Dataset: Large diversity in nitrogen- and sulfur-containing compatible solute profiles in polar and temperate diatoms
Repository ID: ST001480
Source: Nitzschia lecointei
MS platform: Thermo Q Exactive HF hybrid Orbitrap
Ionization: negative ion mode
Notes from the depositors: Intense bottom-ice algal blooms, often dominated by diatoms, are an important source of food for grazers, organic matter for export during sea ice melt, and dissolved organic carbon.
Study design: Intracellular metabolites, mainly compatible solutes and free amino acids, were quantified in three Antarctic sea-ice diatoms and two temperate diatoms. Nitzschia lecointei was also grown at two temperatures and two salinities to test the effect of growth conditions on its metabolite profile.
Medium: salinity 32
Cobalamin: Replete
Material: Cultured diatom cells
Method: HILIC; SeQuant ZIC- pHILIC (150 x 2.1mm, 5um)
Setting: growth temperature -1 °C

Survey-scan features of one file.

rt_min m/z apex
3.54 65.013 1.1e6
3.54 132.056 1.1e6
3.54 60.983 1.1e6
3.54 92.024 9.2e5
3.64 106.040 1.3e7
3.64 83.024 3.5e6
3.64 109.040 2.1e6
3.64 107.035 2.1e6
3.64 82.040 1.7e6
3.64 91.029 1.6e6
3.64 132.056 1.2e6
3.64 82.029 8.4e5
3.75 60.983 8.4e5
3.78 248.973 3.2e7
3.78 209.949 4.7e6
3.78 146.965 2.0e6
3.80 61.987 1.1e8
3.80 60.008 1.7e6
3.80 63.991 1.0e6
3.81 91.029 1.1e6
3.91 60.983 1.0e6
3.92 106.040 1.3e7
3.92 107.035 1.7e6
3.92 132.056 1.5e6
3.92 60.983 1.1e6
3.92 120.056 9.4e5
3.92 130.040 9.1e5
3.92 145.051 8.6e5
3.92 105.045 8.1e5
3.97 60.967 9.0e5
4.03 106.040 1.1e7
4.03 83.024 2.0e6
4.03 107.035 1.7e6
4.03 109.040 1.4e6
4.03 82.040 1.2e6
4.03 65.013 1.2e6
4.03 91.029 1.2e6
4.03 92.024 8.0e5
4.06 60.983 1.1e6
4.17 106.040 6.0e6
4.18 179.087 2.9e6
4.20 60.983 1.1e6
4.23 61.001 1.2e6
4.25 60.967 9.5e5
4.26 106.040 1.2e7
4.26 107.035 2.2e6
4.26 132.056 1.4e6
4.26 120.056 1.2e6
4.26 105.045 8.6e5
4.26 121.051 7.9e5
4.48 61.000 1.2e6
4.48 89.023 9.8e5
4.56 60.983 1.2e6
4.62 106.040 6.3e6
4.62 107.035 1.2e6
4.62 109.040 9.5e5
4.68 61.987 7.3e6
4.74 61.001 1.3e6
4.76 106.040 5.6e6
4.76 109.040 8.8e5
4.76 91.029 8.4e5
4.76 82.040 7.9e5
4.85 60.967 8.3e5
4.87 61.987 4.9e6
4.88 106.040 4.0e6
4.93 61.987 4.9e6
4.96 60.983 1.2e6
4.99 61.987 5.0e6
5.10 60.983 1.0e6
5.10 61.017 7.8e5
5.13 61.987 5.3e6
5.16 106.040 1.1e7
5.16 83.024 2.0e6
5.16 109.040 1.5e6
5.16 82.040 1.3e6
5.16 91.029 1.2e6
5.16 92.024 1.0e6
5.16 60.967 9.3e5
5.16 132.056 7.6e5
5.24 60.983 1.2e6
5.30 61.987 4.8e6
5.38 61.987 5.1e6
5.39 60.967 7.7e5
5.44 134.046 1.3e6
5.49 107.035 1.5e6
5.49 132.056 8.1e5
5.52 106.040 9.2e6
5.52 83.024 2.3e6
5.52 109.040 1.4e6
5.52 91.029 1.2e6
5.52 82.040 1.2e6
5.52 92.024 7.5e5
5.64 107.035 1.5e6
5.64 65.013 1.2e6
5.64 82.040 1.1e6
5.67 61.987 5.3e6
5.73 106.040 5.7e6
5.73 76.969 1.1e6
5.73 107.035 9.9e5
5.75 60.967 8.9e5
5.75 65.013 8.8e5
5.76 61.017 9.2e5
5.84 60.983 1.1e6
6.00 60.967 1.0e6
6.06 128.034 4.3e6
6.21 61.001 1.2e6
6.25 107.035 8.8e5
6.26 106.040 5.0e6
6.26 96.959 1.0e6
6.28 61.987 3.2e6
6.29 60.983 1.1e6
6.42 180.841 1.3e6
6.42 61.000 1.2e6
6.43 60.967 8.0e5
6.50 80.916 4.3e7
6.50 78.918 3.6e7
6.50 106.040 5.3e6
6.50 61.987 3.5e6
6.50 83.024 1.7e6
6.50 107.035 1.0e6
6.50 303.681 9.5e5
6.50 109.040 9.4e5
6.51 140.918 2.0e6
6.51 60.983 1.4e6
6.51 301.683 7.8e5
6.54 61.000 1.1e6
6.57 182.824 7.9e5
6.59 106.040 5.6e6
6.62 142.916 2.2e6
6.62 61.001 1.2e6
6.70 107.035 9.5e5
6.73 61.987 3.5e6
6.76 106.040 5.6e6
6.76 109.040 7.9e5
6.82 61.987 3.4e6
6.87 178.843 1.4e6
6.87 61.000 1.1e6
6.92 132.056 8.2e5
6.95 60.983 1.1e6
7.00 106.040 1.5e7
7.00 83.024 2.5e6
7.00 109.040 2.2e6
7.00 107.035 2.1e6
7.00 91.029 1.9e6
7.00 82.040 1.8e6
7.00 65.013 1.5e6
7.00 132.056 1.4e6
7.00 92.024 1.2e6
7.00 110.035 8.0e5
7.00 120.056 7.8e5
7.00 145.051 7.7e5
7.00 148.051 7.6e5
7.01 60.983 1.3e6
7.04 61.016 7.5e5
7.06 61.000 1.1e6
7.10 332.993 8.1e5
7.12 94.980 9.5e6
7.12 60.983 1.3e6
7.13 79.956 9.3e5
7.15 60.992 6.4e8
7.15 61.995 9.8e6
7.15 60.008 1.9e6
7.17 311.012 2.6e6
7.21 61.001 1.2e6
7.34 107.035 1.1e6
7.35 106.040 5.5e6
7.35 83.024 1.2e6
7.43 61.987 2.9e6
7.44 60.983 9.7e5
7.46 96.969 1.0e6
7.47 61.001 9.9e5
7.49 128.034 3.0e6
7.52 60.983 1.0e6
7.55 61.987 2.8e6
7.57 78.918 4.6e6
7.63 60.983 9.2e5
7.70 61.987 2.8e6
7.70 134.894 2.1e6
7.70 60.983 9.6e5
7.72 60.967 8.8e5
7.75 106.040 5.9e6
7.75 107.035 1.2e6
7.75 109.040 7.9e5
7.81 132.056 9.3e5
7.84 61.987 2.8e6
7.88 61.987 2.9e6
7.91 116.071 1.4e6
7.93 152.048 1.9e6
7.93 178.071 1.2e6
8.03 79.956 1.1e6
8.05 428.090 3.9e6
8.11 92.927 8.4e5
8.12 155.001 1.9e8
8.12 79.956 1.5e6
8.12 136.990 1.2e6
8.12 132.867 7.6e5
8.14 311.012 1.4e6
8.24 92.927 7.7e5
8.40 61.987 2.0e6
8.56 61.987 2.0e6
